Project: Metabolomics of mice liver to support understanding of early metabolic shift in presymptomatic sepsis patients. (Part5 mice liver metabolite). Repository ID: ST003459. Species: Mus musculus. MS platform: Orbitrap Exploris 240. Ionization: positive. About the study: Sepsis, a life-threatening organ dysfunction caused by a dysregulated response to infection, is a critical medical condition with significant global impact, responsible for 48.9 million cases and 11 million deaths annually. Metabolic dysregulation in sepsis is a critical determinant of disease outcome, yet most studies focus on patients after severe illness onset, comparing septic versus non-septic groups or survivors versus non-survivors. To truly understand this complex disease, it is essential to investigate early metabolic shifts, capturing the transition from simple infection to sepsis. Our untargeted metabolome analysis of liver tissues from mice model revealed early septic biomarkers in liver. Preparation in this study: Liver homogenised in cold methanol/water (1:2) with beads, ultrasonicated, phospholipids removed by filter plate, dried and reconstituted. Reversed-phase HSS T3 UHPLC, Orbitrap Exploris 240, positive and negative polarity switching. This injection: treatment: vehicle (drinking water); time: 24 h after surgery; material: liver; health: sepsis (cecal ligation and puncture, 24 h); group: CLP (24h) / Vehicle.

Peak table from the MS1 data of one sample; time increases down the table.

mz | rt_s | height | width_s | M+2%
359.543 | 361 | 5.0e5 | 3 | -
251.106 | 361 | 4.6e5 | 3 | -
267.134 | 361 | 4.0e5 | 3 | -
274.212 | 361 | 3.2e5 | 3 | -
685.615 | 361 | 2.2e5 | 3 | -
195.113 | 361 | 1.9e5 | 3 | -
565.769 | 361 | 1.7e5 | 3 | -
685.364 | 361 | 1.7e5 | 3 | -
359.229 | 361 | 1.4e5 | 3 | -
219.134 | 361 | 4.0e5 | 3 | -
475.265 | 361 | 3.3e5 | 3 | -
526.361 | 361 | 2.3e5 | 3 | -
351.243 | 361 | 2.2e5 | 3 | -
508.237 | 361 | 1.8e5 | 3 | -
229.118 | 361 | 1.6e5 | 3 | -
201.123 | 361 | 1.4e5 | 3 | -
375.767 | 361 | 1.2e5 | 3 | -
269.111 | 361 | 1.1e5 | 3 | -
317.179 | 361 | 1.1e5 | 3 | -
334.140 | 361 | 1.0e5 | 3 | -
324.190 | 361 | 8.7e4 | 3 | -
434.249 | 362 | 8.7e5 | 3 | -
302.207 | 362 | 5.2e5 | 3 | -
450.218 | 362 | 4.3e5 | 3 | -
373.244 | 362 | 3.7e5 | 3 | -
449.714 | 362 | 2.2e5 | 2 | -
584.206 | 362 | 2.0e5 | 3 | -
648.688 | 362 | 2.0e5 | 3 | -
243.077 | 362 | 1.5e5 | 2 | -
213.160 | 362 | 1.5e5 | 5 | -
470.633 | 363 | 4.1e5 | 3 | -
313.186 | 363 | 3.4e5 | 5 | -
705.446 | 363 | 3.3e5 | 3 | -
296.158 | 363 | 3.3e5 | 3 | -
257.093 | 363 | 2.6e5 | 5 | -
104.053 | 363 | 2.5e5 | 3 | -
461.759 | 363 | 2.1e5 | 4 | -
208.133 | 363 | 1.2e5 | 7 | -
736.956 | 363 | 9.3e4 | 3 | -
388.232 | 363 | 1.1e6 | 3 | -
581.844 | 363 | 6.0e5 | 3 | -
368.703 | 363 | 4.0e5 | 3 | -
491.640 | 363 | 3.1e5 | 3 | -
292.133 | 363 | 3.0e5 | 3 | -
771.154 | 363 | 2.9e5 | 3 | -
771.404 | 363 | 2.7e5 | 3 | -
472.633 | 363 | 2.7e5 | 3 | -
559.346 | 363 | 2.3e5 | 3 | -
422.745 | 363 | 2.2e5 | 2 | -
770.903 | 363 | 1.6e5 | 3 | -
330.212 | 363 | 1.4e5 | 5 | -
260.160 | 364 | 3.0e5 | 3 | -
502.786 | 364 | 2.5e5 | 3 | -
347.145 | 364 | 1.3e5 | 3 | -
456.767 | 364 | 1.3e5 | 3 | -
372.190 | 364 | 1.1e5 | 3 | -
242.150 | 364 | 1.1e5 | 3 | -
606.877 | 365 | 4.9e5 | 3 | -
374.182 | 365 | 3.4e5 | 3 | -
525.651 | 365 | 2.1e5 | 3 | -
404.920 | 365 | 2.1e5 | 3 | -
469.277 | 365 | 1.6e5 | 3 | -
572.313 | 365 | 1.4e5 | 3 | -
316.175 | 365 | 1.3e5 | 3 | -
563.666 | 365 | 1.0e6 | 3 | -
423.001 | 365 | 3.8e5 | 3 | -
328.160 | 365 | 3.3e5 | 3 | -
449.258 | 365 | 2.9e5 | 3 | -
511.250 | 365 | 2.8e5 | 2 | -
435.271 | 365 | 2.5e5 | 3 | -
302.111 | 365 | 2.3e5 | 3 | -
157.083 | 365 | 1.9e5 | 7 | -
263.103 | 365 | 1.5e5 | 3 | -
336.159 | 365 | 1.3e5 | 3 | -
407.265 | 365 | 1.1e5 | 3 | -
599.390 | 366 | 7.4e5 | 4 | -
406.901 | 366 | 6.9e5 | 3 | -
614.342 | 366 | 1.7e5 | 3 | -
544.280 | 366 | 1.6e5 | 5 | -
580.661 | 366 | 1.4e5 | 3 | -
673.383 | 366 | 1.3e5 | 3 | -
354.889 | 366 | 1.3e5 | 3 | -
557.341 | 366 | 9.4e4 | 3 | -
318.203 | 366 | 8.6e4 | 3 | -
294.145 | 367 | 8.4e5 | 3 | -
274.213 | 367 | 4.7e5 | 3 | -
135.102 | 367 | 3.3e5 | 7 | -
359.265 | 367 | 3.1e5 | 3 | -
332.218 | 367 | 2.7e5 | 3 | -
388.254 | 367 | 2.7e5 | 3 | -
397.994 | 367 | 2.2e5 | 3 | -
398.245 | 367 | 1.8e5 | 3 | -
530.657 | 367 | 1.7e5 | 3 | -
277.118 | 367 | 1.2e5 | 3 | -
497.277 | 367 | 5.3e5 | 3 | -
223.108 | 367 | 5.0e5 | 3 | -
383.222 | 367 | 4.5e5 | 3 | -
601.331 | 367 | 3.6e5 | 3 | -
222.149 | 367 | 3.5e5 | 3 | -
113.096 | 367 | 3.2e5 | 5 | -
427.257 | 367 | 2.7e5 | 3 | -
326.168 | 367 | 2.6e5 | 3 | -
158.118 | 367 | 2.5e5 | 5 | -
676.357 | 367 | 2.5e5 | 3 | -
117.091 | 367 | 2.2e5 | 7 | -
177.112 | 367 | 1.5e5 | 3 | -
508.270 | 367 | 1.5e5 | 4 | -
225.121 | 368 | 8.5e5 | 5 | 5
396.213 | 368 | 6.8e5 | 3 | -
257.093 | 368 | 3.5e5 | 3 | -
313.186 | 368 | 3.0e5 | 3 | -
638.357 | 368 | 2.9e5 | 3 | -
164.074 | 368 | 2.6e5 | 3 | -
670.019 | 368 | 2.6e5 | 3 | -
276.134 | 368 | 2.3e5 | 5 | -
393.221 | 368 | 2.1e5 | 4 | -
458.309 | 368 | 2.0e5 | 5 | -
95.086 | 368 | 1.4e5 | 6 | -
115.075 | 368 | 1.4e5 | 5 | -
175.090 | 368 | 1.0e5 | 3 | -
570.639 | 368 | 9.5e4 | 3 | -
69.070 | 368 | 9.2e4 | 4 | -
241.095 | 368 | 8.8e4 | 4 | -
474.292 | 369 | 7.9e5 | 3 | -
525.272 | 369 | 7.0e5 | 3 | -
314.181 | 369 | 5.5e5 | 3 | -
297.154 | 369 | 4.2e5 | 3 | -
401.251 | 369 | 2.7e5 | 3 | -
132.102 | 369 | 2.6e5 | 4 | -
395.732 | 369 | 1.9e5 | 3 | -
262.119 | 369 | 1.8e5 | 4 | -
556.831 | 369 | 1.8e5 | 3 | -
449.015 | 369 | 1.8e5 | 3 | -
598.016 | 369 | 1.8e5 | 3 | -
414.236 | 369 | 1.4e5 | 3 | -
552.711 | 369 | 9.1e5 | 3 | -
199.058 | 369 | 8.2e5 | 6 | -
691.138 | 369 | 6.6e5 | 3 | -
552.912 | 369 | 6.3e5 | 3 | -
552.510 | 369 | 5.6e5 | 3 | -
677.389 | 369 | 4.6e5 | 3 | -
283.129 | 369 | 4.4e5 | 3 | -
227.079 | 369 | 4.2e5 | 3 | -
253.152 | 369 | 4.0e5 | 3 | -
553.112 | 369 | 3.3e5 | 3 | -
130.086 | 369 | 2.9e5 | 5 | -
920.179 | 369 | 2.5e5 | 3 | -
352.187 | 369 | 2.4e5 | 3 | -
387.295 | 369 | 2.2e5 | 3 | -
282.170 | 369 | 2.2e5 | 3 | -
508.544 | 369 | 2.1e5 | 3 | -
364.214 | 369 | 2.0e5 | 3 | -
417.235 | 369 | 1.6e5 | 3 | -
305.022 | 369 | 1.5e5 | 3 | -
704.117 | 369 | 1.5e5 | 2 | -
460.927 | 369 | 1.2e5 | 3 | -
302.219 | 370 | 8.9e5 | 3 | -
465.798 | 370 | 6.5e5 | 3 | -
392.904 | 370 | 5.1e5 | 3 | -
368.229 | 370 | 5.0e5 | 3 | -
400.880 | 370 | 3.7e5 | 3 | -
570.316 | 370 | 2.0e5 | 3 | -
508.294 | 370 | 1.8e5 | 3 | -
554.797 | 370 | 1.7e5 | 2 | -
251.137 | 370 | 1.6e5 | 3 | -
563.622 | 370 | 1.5e5 | 3 | -
179.128 | 370 | 1.5e5 | 3 | -
589.353 | 370 | 1.3e5 | 3 | -
445.636 | 370 | 1.1e5 | 7 | -
373.245 | 370 | 9.6e4 | 5 | -
247.165 | 371 | 9.7e5 | 3 | -
324.155 | 371 | 5.1e5 | 3 | -
269.147 | 371 | 2.5e5 | 3 | -
312.153 | 371 | 2.0e5 | 3 | -
712.395 | 371 | 1.9e5 | 3 | -
712.144 | 371 | 1.8e5 | 2 | -
708.076 | 371 | 1.8e5 | 3 | -
592.016 | 371 | 1.8e5 | 3 | -
290.171 | 371 | 1.6e5 | 3 | -
434.256 | 371 | 1.5e5 | 3 | -
201.123 | 371 | 1.2e5 | 3 | -
531.310 | 371 | 1.1e5 | 3 | -
166.086 | 371 | 6.1e5 | 3 | -
192.069 | 371 | 4.0e5 | 3 | -
144.066 | 371 | 3.7e5 | 3 | -
209.138 | 371 | 3.4e5 | 3 | -
259.105 | 371 | 2.6e5 | 4 | -
174.058 | 371 | 1.6e5 | 3 | -
445.247 | 371 | 1.2e5 | 3 | -
636.360 | 371 | 1.2e5 | 3 | -
150.058 | 371 | 1.1e5 | 4 | -
594.846 | 372 | 3.8e5 | 3 | -
410.719 | 372 | 3.3e5 | 3 | -
453.930 | 372 | 3.1e5 | 3 | -
274.176 | 372 | 2.6e5 | 3 | -
473.760 | 372 | 2.4e5 | 3 | -
374.872 | 372 | 2.0e5 | 3 | -
282.142 | 372 | 1.8e5 | 3 | -
371.716 | 373 | 8.3e5 | 3 | -
300.700 | 373 | 6.8e5 | 3 | -
569.312 | 373 | 4.2e5 | 3 | -
265.122 | 373 | 3.9e5 | 3 | -
168.099 | 373 | 3.1e5 | 3 | -
593.344 | 373 | 2.0e5 | 3 | -
598.376 | 373 | 1.8e5 | 3 | -
243.134 | 373 | 1.6e5 | 3 | -
638.162 | 373 | 1.6e5 | 3 | -
797.700 | 373 | 1.5e5 | 3 | -
472.240 | 373 | 1.4e5 | 3 | -
462.890 | 373 | 1.3e5 | 3 | -
171.114 | 373 | 1.0e5 | 5 | -
109.101 | 373 | 9.1e4 | 5 | -
599.390 | 373 | 7.9e5 | 3 | -
616.855 | 373 | 7.4e5 | 3 | -
233.149 | 373 | 3.7e5 | 3 | -
456.282 | 373 | 3.3e5 | 3 | -
411.573 | 373 | 3.3e5 | 2 | -
289.116 | 373 | 2.9e5 | 5 | -
472.324 | 373 | 2.5e5 | 3 | -
374.238 | 373 | 2.2e5 | 4 | -
501.972 | 373 | 2.0e5 | 3 | -
357.212 | 373 | 1.7e5 | 5 | -
432.280 | 373 | 1.5e5 | 3 | -
549.986 | 373 | 1.5e5 | 3 | -
73.065 | 373 | 1.2e5 | 3 | -
190.050 | 373 | 1.0e5 | 3 | -
316.175 | 373 | 1.0e5 | 3 | -
509.793 | 374 | 9.2e5 | 3 | -
415.261 | 374 | 2.7e5 | 3 | -
647.398 | 374 | 2.2e5 | 2 | -
588.073 | 374 | 2.1e5 | 3 | -
587.823 | 374 | 1.9e5 | 3 | -
360.202 | 374 | 1.9e5 | 3 | -
520.784 | 374 | 1.6e5 | 3 | -
635.367 | 374 | 1.5e5 | 3 | -
559.320 | 374 | 1.4e5 | 3 | -
534.813 | 374 | 1.4e5 | 3 | -
196.097 | 374 | 1.1e5 | 3 | -
657.976 | 375 | 9.4e5 | 3 | -
657.775 | 375 | 5.4e5 | 3 | -
548.481 | 375 | 3.7e5 | 3 | -
658.577 | 375 | 3.0e5 | 3 | -
821.967 | 375 | 3.0e5 | 3 | -
380.229 | 375 | 2.6e5 | 3 | -
442.790 | 375 | 2.6e5 | 3 | -
491.250 | 375 | 2.1e5 | 3 | -
346.137 | 375 | 1.9e5 | 5 | -
662.374 | 375 | 1.3e5 | 4 | -
261.127 | 375 | 8.5e5 | 3 | -
277.118 | 375 | 8.3e5 | 3 | -
523.822 | 375 | 8.2e5 | 3 | -
658.176 | 375 | 8.1e5 | 3 | -
295.129 | 375 | 7.0e5 | 3 | -
822.218 | 375 | 5.6e5 | 3 | -
529.651 | 375 | 5.5e5 | 3 | -
658.377 | 375 | 5.2e5 | 3 | -
239.137 | 375 | 4.5e5 | 3 | -
274.176 | 375 | 2.8e5 | 3 | -
548.315 | 375 | 2.3e5 | 3 | -
332.218 | 375 | 2.1e5 | 3 | -
314.208 | 375 | 2.0e5 | 3 | -
410.200 | 375 | 1.8e5 | 3 | -
614.797 | 375 | 1.6e5 | 3 | -
419.740 | 375 | 1.3e5 | 4 | -
170.118 | 375 | 1.2e5 | 3 | -
662.573 | 375 | 1.1e5 | 3 | -
354.706 | 376 | 7.2e5 | 3 | -
581.337 | 376 | 4.9e5 | 2 | -
516.726 | 376 | 3.2e5 | 3 | -
296.158 | 376 | 2.9e5 | 4 | -
508.272 | 376 | 2.7e5 | 3 | -
297.144 | 376 | 2.3e5 | 3 | -
708.405 | 376 | 2.3e5 | 2 | -
185.128 | 376 | 1.8e5 | 4 | -
187.144 | 376 | 1.5e5 | 5 | -
435.271 | 376 | 8.7e4 | 3 | -
281.113 | 377 | 7.0e5 | 3 | -
209.138 | 377 | 3.6e5 | 3 | -
147.076 | 377 | 3.1e5 | 4 | -
320.128 | 377 | 2.7e5 | 3 | -
513.340 | 377 | 9.5e4 | 3 | -
263.141 | 377 | 1.1e6 | 5 | -
304.187 | 377 | 6.0e5 | 3 | -
326.169 | 377 | 5.5e5 | 5 | -
329.218 | 377 | 3.0e5 | 3 | -
581.988 | 377 | 3.0e5 | 3 | -
691.190 | 378 | 1.1e6 | 3 | -
527.355 | 378 | 1.0e6 | 3 | -
575.826 | 378 | 9.8e5 | 3 | -
625.003 | 378 | 9.3e5 | 3 | -
500.585 | 378 | 5.3e5 | 3 | -
701.373 | 378 | 5.2e5 | 3 | -
275.160 | 378 | 5.2e5 | 4 | -
575.491 | 378 | 5.0e5 | 3 | -
576.159 | 378 | 4.4e5 | 3 | -
606.323 | 378 | 4.2e5 | 3 | -
701.573 | 378 | 4.0e5 | 3 | -
695.185 | 378 | 4.0e5 | 3 | -
293.150 | 378 | 2.9e5 | 3 | -
695.386 | 378 | 2.6e5 | 3 | -
701.172 | 378 | 2.6e5 | 3 | -
701.773 | 378 | 2.5e5 | 3 | -
876.715 | 378 | 2.0e5 | 2 | -
701.974 | 378 | 2.0e5 | 3 | -
750.373 | 378 | 1.9e5 | 3 | -
694.785 | 378 | 1.6e5 | 3 | -
330.212 | 378 | 1.6e5 | 4 | -
868.728 | 378 | 1.4e5 | 3 | -
584.644 | 378 | 1.3e5 | 3 | -
579.323 | 378 | 1.1e5 | 3 | -
122.096 | 378 | 1.0e5 | 4 | -
506.978 | 378 | 9.4e4 | 3 | -
441.788 | 379 | 1.1e6 | 3 | -
481.941 | 379 | 9.1e5 | 3 | -
324.190 | 379 | 6.9e5 | 3 | -
358.207 | 379 | 6.3e5 | 3 | -
539.302 | 379 | 5.5e5 | 3 | -
648.682 | 379 | 4.9e5 | 3 | -
213.160 | 379 | 4.9e5 | 3 | -
722.408 | 379 | 4.5e5 | 3 | -
694.985 | 379 | 4.0e5 | 3 | -
337.203 | 379 | 3.9e5 | 2 | -
227.175 | 379 | 3.3e5 | 5 | -
486.309 | 379 | 3.1e5 | 3 | -
371.193 | 379 | 2.4e5 | 3 | -
294.861 | 379 | 1.9e5 | 3 | -
341.181 | 379 | 1.3e5 | 3 | -
868.479 | 379 | 1.3e5 | 3 | -
505.954 | 379 | 1.0e5 | 3 | -
743.789 | 379 | 9.2e4 | 3 | -
704.796 | 379 | 6.1e5 | 3 | -
72.081 | 379 | 5.9e5 | 3 | -
704.996 | 379 | 5.9e5 | 3 | -
289.116 | 379 | 5.5e5 | 3 | -
239.137 | 379 | 5.2e5 | 4 | -
534.262 | 379 | 4.5e5 | 3 | -
705.197 | 379 | 4.1e5 | 3 | -
546.966 | 379 | 3.5e5 | 3 | -
477.621 | 379 | 3.1e5 | 3 | -
330.143 | 379 | 3.1e5 | 3 | -
500.356 | 379 | 3.1e5 | 3 | -
880.992 | 379 | 2.9e5 | 3 | -
880.742 | 379 | 2.8e5 | 3 | -
169.086 | 379 | 2.7e5 | 4 | -
132.102 | 379 | 2.4e5 | 3 | -
704.595 | 379 | 2.3e5 | 3 | -
554.313 | 379 | 2.3e5 | 3 | -
331.095 | 379 | 2.1e5 | 3 | -
549.315 | 379 | 2.0e5 | 3 | -
300.192 | 379 | 1.9e5 | 4 | -
587.665 | 379 | 1.9e5 | 3 | -
389.236 | 379 | 1.8e5 | 3 | -
880.492 | 379 | 1.5e5 | 3 | -
204.123 | 379 | 1.1e5 | 4 | -
109.065 | 379 | 8.9e4 | 7 | -
295.165 | 380 | 4.2e5 | 3 | -
612.845 | 380 | 3.9e5 | 3 | -
183.102 | 380 | 3.4e5 | 5 | -
379.712 | 380 | 2.9e5 | 3 | -
409.208 | 380 | 2.9e5 | 3 | -
587.831 | 380 | 2.3e5 | 3 | -
750.879 | 380 | 1.8e5 | 5 | -
468.288 | 380 | 1.7e5 | 3 | -
642.316 | 380 | 1.5e5 | 3 | -
199.144 | 380 | 1.3e5 | 5 | -
187.097 | 380 | 1.0e5 | 5 | -
318.191 | 380 | 9.2e4 | 4 | -
259.105 | 381 | 1.1e6 | 3 | -
120.081 | 381 | 6.3e5 | 3 | -
372.214 | 381 | 1.9e5 | 3 | -
353.722 | 381 | 1.8e5 | 3 | -
458.310 | 381 | 1.7e5 | 3 | -
659.383 | 381 | 4.7e5 | 3 | -
678.339 | 381 | 4.0e5 | 3 | -
292.129 | 381 | 3.4e5 | 3 | -
467.734 | 381 | 3.1e5 | 3 | -
321.192 | 381 | 3.0e5 | 3 | -
573.813 | 381 | 2.9e5 | 3 | -
418.265 | 381 | 2.3e5 | 3 | -
726.895 | 381 | 2.2e5 | 2 | -
452.562 | 381 | 2.1e5 | 3 | -
450.749 | 381 | 2.0e5 | 3 | -
172.133 | 381 | 1.9e5 | 4 | -
696.707 | 381 | 1.4e5 | 3 | -
684.863 | 381 | 1.2e5 | 3 | -
627.340 | 382 | 1.1e6 | 3 | -
436.237 | 382 | 8.1e5 | 3 | -
441.264 | 382 | 5.8e5 | 3 | -
452.255 | 382 | 5.1e5 | 3 | -
836.452 | 382 | 4.3e5 | 3 | -
584.340 | 382 | 4.1e5 | 3 | -
537.327 | 382 | 3.7e5 | 3 | -
584.377 | 382 | 3.7e5 | 3 | -
836.785 | 382 | 3.2e5 | 2 | -
503.325 | 382 | 2.8e5 | 3 | -
837.120 | 382 | 2.1e5 | 2 | -
502.273 | 382 | 2.1e5 | 3 | -
731.728 | 382 | 2.0e5 | 3 | -
252.166 | 382 | 2.0e5 | 3 | -
472.806 | 382 | 1.8e5 | 3 | -
